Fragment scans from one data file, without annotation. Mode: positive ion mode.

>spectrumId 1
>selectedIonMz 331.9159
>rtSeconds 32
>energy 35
|MZ|Abund|
|---|---|
|50.0102|0.686|
|54.0499|0.718|
|58.9238|0.737|
|79.0945|0.720|
|95.9475|0.814|
|118.1084|0.862|
|141.8783|0.671|
|158.1800|0.781|
|218.8675|0.930|
|233.8477|1.000|
|297.8180|0.986|

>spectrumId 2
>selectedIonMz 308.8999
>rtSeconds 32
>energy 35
|MZ|Abund|
|---|---|
|62.1345|0.675|
|62.2582|0.782|
|70.8836|0.925|
|70.8878|1.000|
|78.8284|0.677|
|79.3487|0.675|
|104.4700|0.706|
|161.5518|0.883|
|203.6245|0.713|
|254.6511|0.825|
|269.5317|0.779|
|286.8619|0.923|

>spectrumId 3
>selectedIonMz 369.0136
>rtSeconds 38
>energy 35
|MZ|Abund|
|---|---|
|84.0812|0.013|
|110.0716|0.020|
|112.0573|0.009|
|232.1745|0.019|
|239.0446|0.016|
|270.8839|0.010|
|290.9637|0.009|
|292.9775|0.014|
|360.8016|0.009|
|369.0139|1.000|

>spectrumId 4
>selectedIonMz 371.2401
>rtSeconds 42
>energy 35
|MZ|Abund|
|---|---|
|65.0524|0.049|
|70.0660|0.188|
|84.0815|0.076|
|86.0607|0.094|
|110.0722|0.070|
|118.0865|0.958|
|195.1126|0.383|
|254.1607|1.000|

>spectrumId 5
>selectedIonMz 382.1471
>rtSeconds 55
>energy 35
|MZ|Abund|
|---|---|
|250.1046|0.272|
|382.1465|1.000|

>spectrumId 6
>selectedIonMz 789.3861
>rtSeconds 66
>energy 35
|MZ|Abund|
|---|---|
|268.2079|0.124|
|293.1229|0.282|
|355.2868|0.130|
|363.1631|0.202|
|436.1800|0.139|
|461.2101|0.900|
|518.2327|0.274|
|533.2308|0.179|
|564.2410|0.342|
|661.2906|1.000|
|789.3826|0.968|

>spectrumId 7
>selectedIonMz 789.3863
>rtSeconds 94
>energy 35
|MZ|Abund|
|---|---|
|70.0657|0.177|
|266.1105|0.089|
|293.1219|0.137|
|333.1522|0.090|
|363.1640|0.249|
|390.1735|0.100|
|420.1859|0.121|
|436.1793|0.149|
|461.2113|0.961|
|491.2576|0.076|
|507.2176|0.099|
|518.2331|0.434|
|533.2271|0.071|
|533.2325|0.133|
|564.2371|0.421|
|661.2910|1.000|
|725.3824|0.090|
|789.3820|0.947|

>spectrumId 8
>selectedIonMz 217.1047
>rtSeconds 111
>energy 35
|MZ|Abund|
|---|---|
|57.9512|0.028|
|68.8928|0.029|
|74.8854|0.024|
|102.1390|0.024|
|115.0256|0.026|
|125.9844|0.027|
|135.0911|0.031|
|155.0703|0.043|
|159.0401|0.023|
|176.1847|0.026|
|193.1929|0.025|
|217.1045|1.000|

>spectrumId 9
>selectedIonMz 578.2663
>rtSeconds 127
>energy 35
|MZ|Abund|
|---|---|
|75.5181|0.383|
|86.0967|1.000|
|105.8019|0.347|
|173.1283|0.460|

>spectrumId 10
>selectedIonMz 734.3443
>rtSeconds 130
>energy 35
|MZ|Abund|
|---|---|
|70.0658|0.080|
|266.1110|0.079|
|333.1536|0.080|
|337.1476|0.047|
|379.1580|0.092|
|392.1901|0.244|
|420.1852|0.049|
|436.1797|0.237|
|438.1952|0.056|
|507.2167|0.197|
|535.2484|0.134|
|560.2796|0.291|
|564.2380|0.045|
|606.2849|0.141|
|617.3000|0.049|
|617.3032|0.047|
|663.3062|0.670|
|734.3428|1.000|

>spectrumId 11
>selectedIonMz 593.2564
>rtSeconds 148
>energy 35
|MZ|Abund|
|---|---|
|70.0658|0.076|
|84.0813|0.026|
|86.0606|0.043|
|86.0969|0.023|
|110.0716|0.030|
|129.1023|0.029|
|143.0815|0.034|
|165.0774|0.028|
|171.0763|0.074|
|172.0800|0.022|
|179.0937|0.024|
|189.0767|0.022|
|191.0800|0.150|
|206.1035|1.000|
|242.1132|0.040|
|243.1165|0.020|
|522.2161|0.048|
|593.2480|0.079|

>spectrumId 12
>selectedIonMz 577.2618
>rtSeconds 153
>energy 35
|MZ|Abund|
|---|---|
|324.1687|0.045|
|445.2185|1.000|
|577.2605|0.824|

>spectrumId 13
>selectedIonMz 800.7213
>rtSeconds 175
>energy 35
|MZ|Abund|
|---|---|
|169.0968|0.165|
|171.0763|0.426|
|183.1492|0.608|
|199.1075|0.189|
|215.1390|0.195|
|217.1183|1.000|
|224.1024|0.147|
|226.1188|0.341|
|238.1184|0.142|
|256.1288|0.560|
|268.1284|0.292|
|274.1392|0.187|
|286.1032|0.170|
|467.2235|0.169|
|536.2847|0.174|
|564.2772|0.205|
|642.3359|0.243|
|729.3506|0.249|

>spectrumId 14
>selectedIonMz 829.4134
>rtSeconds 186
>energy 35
|MZ|Abund|
|---|---|
|171.0765|0.353|
|183.1493|0.086|
|187.0712|0.062|
|226.1180|0.082|
|229.1546|1.000|
|230.1578|0.410|
|244.1308|0.048|
|268.1303|0.106|
|286.1409|0.066|
|286.1775|0.173|
|287.1802|0.082|
|353.2188|0.086|
|354.2206|0.049|
|399.2238|0.819|
|400.2268|0.821|
|612.3055|0.076|
|730.3487|0.097|
|829.4178|0.575|

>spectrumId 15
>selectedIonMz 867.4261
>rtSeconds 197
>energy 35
|MZ|Abund|
|---|---|
|183.1492|0.099|
|207.1492|0.102|
|217.1180|0.233|
|226.1188|0.154|
|235.1190|0.120|
|256.1296|0.110|
|263.1388|0.168|
|364.1751|0.126|
|382.1872|0.121|
|400.1988|0.104|
|440.2513|0.095|
|447.1988|0.092|
|450.2342|0.265|
|468.2444|0.128|
|492.2176|0.146|
|577.3088|0.479|
|605.3047|0.634|
|867.4356|1.000|

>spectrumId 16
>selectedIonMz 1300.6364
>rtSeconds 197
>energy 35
|MZ|Abund|
|---|---|
|183.1493|1.000|
|217.1183|0.779|
|226.1183|0.651|
|256.1291|0.477|
|268.1293|0.489|
|286.1037|0.354|
|311.1708|0.398|
|408.2266|0.365|
|442.2292|0.444|
|467.2241|0.355|
|493.2404|0.322|
|499.2500|0.385|
|536.2837|0.496|
|564.2770|0.406|
|683.3330|0.354|
|1002.4666|0.449|
|1002.9680|0.490|
|1300.6320|0.384|

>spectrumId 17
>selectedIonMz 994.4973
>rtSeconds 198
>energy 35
|MZ|Abund|
|---|---|
|226.1184|0.292|
|238.1184|0.244|
|255.1449|0.239|
|256.1654|0.199|
|268.1293|0.262|
|284.1604|0.276|
|286.1033|0.219|
|295.1400|0.185|
|312.1663|0.175|
|396.1898|0.162|
|414.1985|0.179|
|510.2673|0.180|
|683.3833|0.530|
|890.9431|0.176|
|966.5361|1.000|
|967.5393|0.412|
|994.4939|0.267|
|994.5105|0.329|

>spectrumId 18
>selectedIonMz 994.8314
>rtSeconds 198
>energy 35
|MZ|Abund|
|---|---|
|226.1188|0.418|
|238.1177|0.330|
|244.1280|0.228|
|255.1447|0.334|
|256.1660|0.293|
|268.1306|0.365|
|283.1395|0.215|
|284.1607|0.370|
|286.1036|0.278|
|295.1389|0.233|
|312.1671|0.243|
|414.2022|0.266|
|510.2676|0.235|
|683.3831|0.633|
|684.3905|0.247|
|966.5361|1.000|
|967.5378|0.786|
|968.5430|0.209|

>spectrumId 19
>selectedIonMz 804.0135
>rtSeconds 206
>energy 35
|MZ|Abund|
|---|---|
|171.0764|0.340|
|181.0608|0.419|
|186.0912|0.359|
|199.0713|0.436|
|226.1186|0.376|
|227.0661|0.348|
|235.1189|0.876|
|240.0974|1.000|
|245.0761|0.574|
|253.1296|0.479|
|259.1087|0.536|
|276.1342|0.580|
|282.1069|0.344|
|310.1016|0.502|
|328.1184|0.595|
|345.1551|0.333|
|439.1490|0.403|
|456.1730|0.342|

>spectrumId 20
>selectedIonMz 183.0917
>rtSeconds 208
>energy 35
|MZ|Abund|
|---|---|
|115.0545|0.005|
|183.0916|1.000|

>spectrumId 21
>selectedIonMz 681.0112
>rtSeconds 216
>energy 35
|MZ|Abund|
|---|---|
|156.0766|0.326|
|183.1488|0.095|
|197.1279|0.139|
|198.1236|0.131|
|215.1384|0.097|
|226.1186|0.801|
|243.1326|0.120|
|308.1581|0.118|
|339.2029|0.317|
|409.2206|0.412|
|455.2259|0.353|
|468.2454|0.407|
|518.2457|0.268|
|518.7483|0.152|
|552.2786|1.000|
|554.3054|0.141|
|581.3298|0.185|
|663.2980|0.128|

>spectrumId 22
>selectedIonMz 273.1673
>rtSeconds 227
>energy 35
|MZ|Abund|
|---|---|
|70.9979|0.019|
|71.8998|0.023|
|76.9294|0.024|
|78.8908|0.021|
|107.0311|0.021|
|273.1668|1.000|

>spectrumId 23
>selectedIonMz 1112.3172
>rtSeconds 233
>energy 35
|MZ|Abund|
|---|---|
|155.0812|0.700|
|173.1295|0.476|
|186.1241|1.000|
|223.0315|0.535|
|284.1264|0.747|
|561.8261|0.454|
|667.0027|0.515|

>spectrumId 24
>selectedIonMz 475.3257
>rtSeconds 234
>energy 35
|MZ|Abund|
|---|---|
|457.3145|0.006|
|475.3247|1.000|

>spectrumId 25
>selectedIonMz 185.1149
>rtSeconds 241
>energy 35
|MZ|Abund|
|---|---|
|56.9905|0.078|
|64.9612|0.094|
|65.8919|0.082|
|68.8869|0.133|
|74.9208|0.126|
|77.9446|0.119|
|84.0267|0.098|
|87.0222|0.088|
|92.9378|0.100|
|97.0284|0.095|
|112.0565|0.112|
|112.0630|0.100|
|164.8839|0.096|
|174.9858|0.159|
|185.1148|1.000|

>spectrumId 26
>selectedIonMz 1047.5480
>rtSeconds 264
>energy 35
|MZ|Abund|
|---|---|
|336.1660|0.027|
|449.2524|0.037|
|494.2726|0.025|
|508.2395|0.024|
|534.3046|0.269|
|577.3105|0.032|
|580.3107|0.029|
|623.3150|0.031|
|647.3881|0.200|
|692.4100|0.104|
|693.3923|0.024|
|720.3686|0.040|
|775.4469|0.147|
|803.4385|0.026|
|821.4520|0.063|
|849.4106|0.077|
|918.5048|0.205|
|1047.5465|1.000|

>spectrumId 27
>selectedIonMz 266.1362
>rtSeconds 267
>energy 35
|MZ|Abund|
|---|---|
|55.9677|0.017|
|57.0344|0.018|
|67.8939|0.016|
|70.0658|0.031|
|77.9347|0.019|
|81.0702|0.018|
|96.0449|0.021|
|103.0956|0.016|
|119.0853|0.017|
|136.9110|0.016|
|203.1430|0.019|
|207.1971|0.016|
|220.1693|0.024|
|238.1779|0.016|
|238.2202|0.017|
|241.0584|0.018|
|248.1659|0.025|
|266.1363|1.000|

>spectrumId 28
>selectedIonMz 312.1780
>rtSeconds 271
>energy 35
|MZ|Abund|
|---|---|
|67.0549|0.007|
|70.0656|0.014|
|79.0547|0.008|
|81.0703|0.010|
|86.0968|0.014|
|93.0703|0.013|
|95.0859|0.011|
|109.1013|0.007|
|121.1012|0.012|
|135.1169|0.008|
|230.9363|0.013|
|231.0019|0.010|
|241.1286|0.008|
|266.2113|0.010|
|294.1684|0.007|
|294.2061|0.014|
|294.2423|0.009|
|312.1777|1.000|

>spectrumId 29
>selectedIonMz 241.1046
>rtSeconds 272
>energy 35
|MZ|Abund|
|---|---|
|59.9941|0.059|
|99.0186|0.048|
|127.0365|0.097|
|208.0631|0.115|
|223.1806|0.951|
|224.1644|0.335|
|233.7788|0.094|
|241.1047|1.000|

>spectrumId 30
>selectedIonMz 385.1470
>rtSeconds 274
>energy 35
|MZ|Abund|
|---|---|
|70.0658|0.010|
|87.0445|0.050|
|109.0263|0.037|
|213.0732|0.054|
|215.1366|0.005|
|281.0990|0.011|
|299.1097|0.041|
|385.1464|1.000|

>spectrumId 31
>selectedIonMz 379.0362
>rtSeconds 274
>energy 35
|MZ|Abund|
|---|---|
|112.0703|0.994|
|204.8597|0.846|
|315.1121|1.000|
|360.7634|0.966|

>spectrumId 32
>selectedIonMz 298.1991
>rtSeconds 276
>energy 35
|MZ|Abund|
|---|---|
|65.0532|0.005|
|70.0657|0.011|
|81.0708|0.006|
|86.0970|0.011|
|93.0703|0.005|
|149.1848|0.005|
|157.0758|0.007|
|231.1361|0.012|
|270.1579|0.006|
|298.1984|1.000|

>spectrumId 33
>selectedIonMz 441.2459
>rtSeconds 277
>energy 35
|MZ|Abund|
|---|---|
|102.9910|0.040|
|420.4246|0.040|
|441.2444|1.000|

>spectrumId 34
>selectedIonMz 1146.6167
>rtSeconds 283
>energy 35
|MZ|Abund|
|---|---|
|449.2514|0.035|
|508.2382|0.035|
|534.3046|0.259|
|577.3099|0.037|
|623.3165|0.027|
|647.3882|0.183|
|692.4093|0.101|
|720.3688|0.033|
|775.4463|0.151|
|803.4293|0.035|
|821.4513|0.032|
|849.4108|0.062|
|918.5041|0.109|
|948.4799|0.053|
|1001.5418|0.078|
|1029.5371|0.028|
|1047.5465|0.424|
|1146.6151|1.000|

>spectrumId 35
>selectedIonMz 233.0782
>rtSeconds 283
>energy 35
|MZ|Abund|
|---|---|
|63.0728|0.013|
|71.9337|0.017|
|71.9377|0.013|
|74.0849|0.012|
|78.0387|0.012|
|105.8715|0.014|
|112.0574|0.015|
|125.9018|0.015|
|130.1155|0.012|
|130.8722|0.013|
|132.9840|0.014|
|153.9413|0.014|
|154.8622|0.015|
|172.0556|0.013|
|175.1317|0.020|
|205.0678|0.012|
|219.9952|0.012|
|233.0780|1.000|

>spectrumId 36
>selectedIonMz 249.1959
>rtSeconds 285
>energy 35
|MZ|Abund|
|---|---|
|61.0481|0.009|
|67.0548|0.010|
|70.0661|0.008|
|81.0704|0.017|
|93.0702|0.016|
|95.0858|0.019|
|105.0694|0.009|
|107.0858|0.019|
|109.1012|0.015|
|119.0858|0.013|
|121.1017|0.018|
|133.1008|0.012|
|135.1169|0.015|
|149.1334|0.012|
|206.1417|0.014|
|233.1642|0.009|
|234.1713|0.008|
|249.1958|1.000|

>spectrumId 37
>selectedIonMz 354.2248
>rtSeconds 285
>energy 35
|MZ|Abund|
|---|---|
|70.0658|0.076|
|205.0314|0.045|
|220.0697|0.169|
|246.0486|0.227|
|263.0563|0.162|
|264.0592|1.000|
|282.0700|0.147|
|292.0532|0.095|
|310.0658|0.117|
|325.0589|0.053|
|326.0594|0.911|
|326.1002|0.084|
|336.2149|0.216|
|354.2259|0.964|

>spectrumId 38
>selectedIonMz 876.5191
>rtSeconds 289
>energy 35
|MZ|Abund|
|---|---|
|70.0658|1.000|
|72.0814|0.184|
|86.0972|0.493|
|112.0683|0.109|
|120.0804|0.224|
|128.8516|0.109|
|147.0766|0.120|
|155.0834|0.109|
|169.1332|0.240|
|183.1496|0.138|
|233.1231|0.253|
|244.1296|0.429|
|269.2471|0.111|

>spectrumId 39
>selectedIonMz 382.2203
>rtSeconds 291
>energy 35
|MZ|Abund|
|---|---|
|364.2080|0.008|
|382.2195|1.000|

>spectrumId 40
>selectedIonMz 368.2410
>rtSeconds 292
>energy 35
|MZ|Abund|
|---|---|
|70.0657|0.006|
|84.0813|0.012|
|85.0845|0.005|
|368.2403|1.000|

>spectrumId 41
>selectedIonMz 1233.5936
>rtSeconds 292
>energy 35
|MZ|Abund|
|---|---|
|129.1035|0.098|
|155.0800|0.110|
|215.8171|0.108|
|265.8046|0.112|
|359.2048|0.193|
|603.3270|0.123|
|612.2824|0.208|
|766.3475|0.162|
|776.3875|0.134|
|976.4871|0.473|
|1144.5879|0.620|
|1216.5763|0.757|
|1233.5930|1.000|

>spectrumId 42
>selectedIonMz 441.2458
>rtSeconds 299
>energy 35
|MZ|Abund|
|---|---|
|56.9730|0.031|
|75.0254|0.036|
|311.1316|0.041|
|325.9237|0.040|
|403.4122|0.041|
|441.2441|1.000|

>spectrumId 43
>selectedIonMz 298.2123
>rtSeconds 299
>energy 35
|MZ|Abund|
|---|---|
|55.0551|0.040|
|72.0483|0.023|
|72.0814|1.000|
|81.0704|0.028|
|86.0975|0.024|
|95.0861|0.030|
|112.0587|0.023|
|171.1491|0.658|
|199.1441|0.193|
|231.0026|0.061|
|231.1779|0.091|
|234.0700|0.047|
|234.1857|0.038|
|252.1959|0.069|
|270.2076|0.037|
|280.1909|0.031|
|280.2260|0.031|
|280.2286|0.028|

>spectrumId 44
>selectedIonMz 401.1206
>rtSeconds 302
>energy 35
|MZ|Abund|
|---|---|
|64.9356|0.149|
|65.0495|0.128|
|69.9798|0.126|
|70.0658|0.174|
|100.9919|0.153|
|112.0604|0.188|
|115.0683|0.135|
|119.0014|0.132|
|161.0123|0.204|
|179.0231|0.330|
|229.0385|0.173|
|232.9981|0.152|
|233.8168|0.171|
|233.8383|0.166|
|247.0490|1.000|
|258.0794|0.157|
|360.3322|0.110|
|401.1208|0.681|

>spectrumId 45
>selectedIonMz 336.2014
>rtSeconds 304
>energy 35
|MZ|Abund|
|---|---|
|50.0323|0.549|
|54.8926|0.514|
|61.0882|0.473|
|74.8937|0.478|
|91.0006|0.521|
|112.0326|0.545|
|112.0594|0.527|
|113.1500|0.524|
|119.0713|0.594|
|145.1412|0.508|
|161.8366|0.477|
|162.8716|0.671|
|177.1017|0.540|
|185.9621|0.513|
|206.7956|0.623|
|220.1492|0.485|
|220.2653|0.544|
|231.8804|1.000|

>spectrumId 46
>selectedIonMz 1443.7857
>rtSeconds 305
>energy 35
|MZ|Abund|
|---|---|
|347.2053|0.061|
|446.2733|0.141|
|449.2517|0.047|
|577.3101|0.064|
|720.3674|0.052|
|787.4465|0.274|
|849.4106|0.116|
|900.5306|0.192|
|945.5526|0.085|
|948.4799|0.114|
|1028.5887|0.141|
|1171.6478|0.087|
|1254.6851|0.077|
|1282.6849|0.043|
|1300.6902|0.365|
|1344.7175|0.087|
|1399.7582|1.000|
|1443.7837|0.879|

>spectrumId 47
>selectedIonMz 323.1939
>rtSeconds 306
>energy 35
|MZ|Abund|
|---|---|
|81.0704|0.007|
|126.0551|0.023|
|305.1819|0.006|
|323.1936|1.000|

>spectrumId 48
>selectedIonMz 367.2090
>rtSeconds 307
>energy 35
|MZ|Abund|
|---|---|
|59.0498|0.078|
|70.0658|0.140|
|71.0694|0.033|
|119.8861|0.027|
|233.9826|0.038|
|352.0336|0.029|
|367.2099|1.000|

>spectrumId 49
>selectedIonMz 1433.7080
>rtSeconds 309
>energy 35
|MZ|Abund|
|---|---|
|100.0144|0.206|
|106.9647|0.175|
|112.0559|0.190|
|258.7178|0.227|
|292.9906|0.170|
|320.1525|0.160|
|748.6348|0.205|
|910.7477|0.199|
|1344.6949|0.457|
|1416.6638|0.586|
|1433.6989|1.000|

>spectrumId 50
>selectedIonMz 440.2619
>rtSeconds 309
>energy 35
|MZ|Abund|
|---|---|
|70.0655|0.030|
|127.0364|0.045|
|231.8582|0.023|
|310.1976|0.029|
|336.2142|1.000|
|422.2442|0.048|
|422.2498|0.055|
|440.2586|0.865|

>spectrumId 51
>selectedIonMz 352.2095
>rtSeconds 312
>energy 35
|MZ|Abund|
|---|---|
|61.0521|0.008|
|65.0478|0.009|
|68.0328|0.007|
|78.0379|0.009|
|78.0802|0.008|
|81.0700|0.011|
|88.0788|0.008|
|95.8869|0.008|
|112.0576|0.010|
|126.9713|0.008|
|129.0314|0.008|
|144.0998|0.008|
|205.0919|0.008|
|246.7205|0.008|
|281.7473|0.007|
|334.1981|0.031|
|352.2089|1.000|

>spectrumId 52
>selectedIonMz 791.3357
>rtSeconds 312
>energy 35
|MZ|Abund|
|---|---|
|70.0658|1.000|
|86.0971|0.294|
|160.0350|0.485|
|175.1732|0.165|
|197.8607|0.161|
|232.8337|0.381|
|379.1220|0.174|
|391.4455|0.156|
|394.1026|0.166|
|417.4850|0.197|
|420.1501|0.218|
|539.9389|0.161|
|626.3011|0.178|
|791.3270|0.342|

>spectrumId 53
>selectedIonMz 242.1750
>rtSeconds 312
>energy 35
|MZ|Abund|
|---|---|
|56.2880|0.487|
|63.4355|0.447|
|75.4259|0.522|
|75.5053|0.672|
|130.2053|0.457|
|161.1321|1.000|

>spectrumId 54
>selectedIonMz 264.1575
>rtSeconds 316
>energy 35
|MZ|Abund|
|---|---|
|54.9141|0.011|
|93.8675|0.012|
|112.0577|0.014|
|112.0627|0.013|
|124.0581|0.014|
|159.8338|0.013|
|180.0271|0.027|
|209.9959|0.013|
|226.0437|0.013|
|233.9672|0.027|
|264.1568|1.000|

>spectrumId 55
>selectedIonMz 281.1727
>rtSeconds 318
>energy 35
|MZ|Abund|
|---|---|
|67.0547|0.008|
|69.0704|0.010|
|81.0703|0.013|
|93.0702|0.007|
|95.0860|0.011|
|107.0858|0.006|
|109.1015|0.009|
|111.0805|0.005|
|121.1016|0.006|
|207.1146|0.005|
|225.1232|0.011|
|232.1396|0.010|
|232.8961|0.008|
|233.2079|0.006|
|281.1720|1.000|

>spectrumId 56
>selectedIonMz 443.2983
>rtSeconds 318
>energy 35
|MZ|Abund|
|---|---|
|70.0658|0.026|
|86.0970|0.024|
|112.0649|0.017|
|120.0812|0.018|
|127.0366|0.040|
|138.8372|0.015|
|169.0735|0.017|
|182.0236|0.014|
|199.0535|0.038|
|213.0731|0.021|
|233.2173|0.022|
|253.7690|0.015|
|339.2060|0.031|
|339.2502|0.445|
|339.2961|0.019|
|342.9180|0.016|
|361.0675|0.018|
|443.2982|1.000|

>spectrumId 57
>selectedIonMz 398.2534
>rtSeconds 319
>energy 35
|MZ|Abund|
|---|---|
|70.0663|0.509|
|86.0969|0.538|
|147.8853|0.453|
|168.9461|0.558|
|232.9694|1.000|
|266.2114|0.607|

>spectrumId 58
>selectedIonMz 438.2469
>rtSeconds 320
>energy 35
|MZ|Abund|
|---|---|
|334.1985|1.000|
|438.2448|0.404|

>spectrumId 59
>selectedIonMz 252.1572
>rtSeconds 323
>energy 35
|MZ|Abund|
|---|---|
|60.9296|0.082|
|100.0762|0.170|
|115.0292|0.083|
|164.0229|0.075|
|207.9838|0.107|
|249.9579|0.076|
|252.1565|1.000|

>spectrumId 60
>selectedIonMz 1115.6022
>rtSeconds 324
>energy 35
|MZ|Abund|
|---|---|
|529.3132|0.056|
|815.4317|0.033|
|859.4636|0.037|
|930.4926|0.032|
|948.4929|0.031|
|952.5031|0.030|
|1001.5466|0.036|
|1002.0352|0.037|
|1043.5544|0.059|
|1044.0504|0.059|
|1065.5627|0.108|
|1066.0657|0.227|
|1066.5708|0.086|
|1093.0691|0.030|
|1093.5867|0.090|
|1107.0814|0.052|
|1107.1005|0.038|
|1115.5994|1.000|

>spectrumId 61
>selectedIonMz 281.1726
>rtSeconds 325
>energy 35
|MZ|Abund|
|---|---|
|67.0547|0.028|
|69.0704|0.042|
|70.0657|0.023|
|77.9085|0.023|
|81.0703|0.044|
|83.0857|0.025|
|93.0701|0.036|
|95.0859|0.038|
|97.0654|0.024|
|107.0866|0.023|
|109.1016|0.028|
|112.0654|0.023|
|133.1009|0.023|
|195.0628|0.043|
|233.9165|0.037|
|245.8954|0.022|
|267.0008|0.022|
|281.1718|1.000|

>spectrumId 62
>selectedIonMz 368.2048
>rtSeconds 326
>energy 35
|MZ|Abund|
|---|---|
|86.0968|0.017|
|136.0365|0.034|
|154.0474|0.312|
|234.1052|0.028|
|237.1200|0.027|
|237.1458|0.457|
|332.1811|0.026|
|338.1914|0.065|
|346.2373|0.016|
|350.1928|0.776|
|368.2013|1.000|

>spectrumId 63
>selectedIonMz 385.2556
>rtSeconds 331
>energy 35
|MZ|Abund|
|---|---|
|74.0176|0.095|
|74.0225|0.078|
|86.0147|0.077|
|96.0262|0.082|
|104.1080|0.139|
|125.0321|0.073|
|184.0746|0.112|
|195.0631|0.125|
|213.0734|0.159|
|233.8658|0.140|
|281.1015|0.133|
|281.2098|0.193|
|295.1974|0.128|
|311.1915|0.182|
|339.1860|1.000|
|385.2602|0.557|

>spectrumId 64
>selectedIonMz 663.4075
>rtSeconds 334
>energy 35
|MZ|Abund|
|---|---|
|65.0266|0.029|
|70.0658|1.000|
|71.0831|0.031|
|86.0969|0.102|
|183.1493|0.136|
|197.1284|0.044|
|211.1437|0.041|
|229.1546|0.673|
|236.9210|0.035|
|239.1394|0.072|
|313.0695|0.034|
|322.1763|0.134|
|343.1967|0.340|
|366.3672|0.033|
|384.6736|0.032|
|437.4859|0.029|
|457.0179|0.029|
|469.2147|0.030|

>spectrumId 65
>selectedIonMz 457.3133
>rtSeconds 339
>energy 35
|MZ|Abund|
|---|---|
|62.0755|0.015|
|65.8837|0.016|
|84.0813|0.019|
|127.0368|0.034|
|138.1463|0.014|
|147.0769|0.015|
|195.7885|0.015|
|201.0332|0.014|
|213.0721|0.015|
|235.2578|0.019|
|236.7862|0.014|
|238.2255|0.014|
|259.8539|0.016|
|352.2079|0.017|
|353.2162|0.034|
|353.2661|0.438|
|380.1551|0.015|
|457.3141|1.000|

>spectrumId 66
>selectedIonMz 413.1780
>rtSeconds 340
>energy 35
|MZ|Abund|
|---|---|
|63.0110|0.205|
|95.0861|0.183|
|127.0370|0.491|
|195.0649|0.321|
|213.0743|0.584|
|299.1118|0.655|
|309.1303|0.426|
|309.2415|0.795|
|333.7647|0.206|
|413.1783|1.000|

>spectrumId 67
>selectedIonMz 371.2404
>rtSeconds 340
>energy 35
|MZ|Abund|
|---|---|
|74.8241|0.090|
|82.2514|0.085|
|90.5579|0.075|
|112.0718|0.096|
|248.8801|0.074|
|371.2409|1.000|

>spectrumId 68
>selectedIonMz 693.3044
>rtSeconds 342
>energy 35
|MZ|Abund|
|---|---|
|70.0659|0.265|
|86.0971|0.246|
|111.0340|0.111|
|261.1552|0.132|
|269.7833|0.149|
|322.0165|0.135|
|336.0979|0.141|
|437.1645|0.343|
|483.1634|0.195|
|546.2296|0.277|
|580.2187|0.734|
|647.3102|0.147|
|693.3021|1.000|

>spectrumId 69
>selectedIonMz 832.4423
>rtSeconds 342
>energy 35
|MZ|Abund|
|---|---|
|120.0811|0.497|
|148.0683|0.257|
|169.1336|1.000|
|173.8943|0.342|
|227.1033|0.446|
|230.1788|0.314|
|238.2041|0.370|
|245.1286|0.546|
|292.1282|0.425|
|360.7294|0.303|
|409.2092|0.710|
|554.3409|0.316|
|820.3526|0.314|

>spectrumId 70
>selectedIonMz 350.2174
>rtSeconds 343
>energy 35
|MZ|Abund|
|---|---|
|50.9231|0.662|
|54.0216|0.803|
|54.9683|0.660|
|54.9716|0.808|
|56.9523|0.662|
|126.9758|0.964|
|162.8956|0.846|
|173.0123|0.749|
|223.2497|0.731|
|232.9978|1.000|
|241.9390|0.769|
|313.1062|0.792|

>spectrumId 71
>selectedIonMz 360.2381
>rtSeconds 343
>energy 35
|MZ|Abund|
|---|---|
|70.0659|1.000|
|74.9531|0.607|
|81.0705|0.661|
|95.0860|0.575|
|141.9872|0.534|
|164.0845|0.600|
|263.1378|0.684|
|298.7331|0.537|

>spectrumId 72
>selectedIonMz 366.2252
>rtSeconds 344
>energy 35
|MZ|Abund|
|---|---|
|60.0814|0.006|
|67.9287|0.006|
|67.9692|0.007|
|70.9547|0.006|
|71.0577|0.006|
|71.0842|0.007|
|78.0362|0.006|
|104.1073|0.013|
|166.0475|0.045|
|184.0724|0.007|
|223.1668|0.019|
|224.8809|0.006|
|231.8242|0.008|
|231.8473|0.010|
|254.1901|0.006|
|322.3502|0.007|
|325.9008|0.006|
|366.2247|1.000|

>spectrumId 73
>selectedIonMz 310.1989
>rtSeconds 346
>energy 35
|MZ|Abund|
|---|---|
|63.9770|0.045|
|68.0816|0.044|
|68.0856|0.046|
|71.9569|0.048|
|81.0703|0.066|
|95.0863|0.055|
|97.9782|0.042|
|107.8952|0.048|
|112.0415|0.043|
|157.8174|0.048|
|185.0713|0.049|
|232.2735|0.123|
|232.2892|0.133|
|233.8855|0.067|
|264.1968|0.054|
|290.8387|0.051|
|302.2268|0.043|
|310.1989|1.000|

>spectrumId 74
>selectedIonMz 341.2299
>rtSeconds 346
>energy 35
|MZ|Abund|
|---|---|
|81.0703|0.007|
|95.0859|0.007|
|126.0546|0.015|
|127.0366|0.316|
|143.0813|0.018|
|221.1289|0.006|
|231.8909|0.009|
|231.9068|0.013|
|231.9138|0.012|
|232.0810|0.008|
|232.1056|0.008|
|233.7563|0.006|
|237.1823|0.181|
|249.1233|0.016|
|270.2066|0.007|
|284.0907|0.007|
|285.0988|0.026|
|341.2294|1.000|
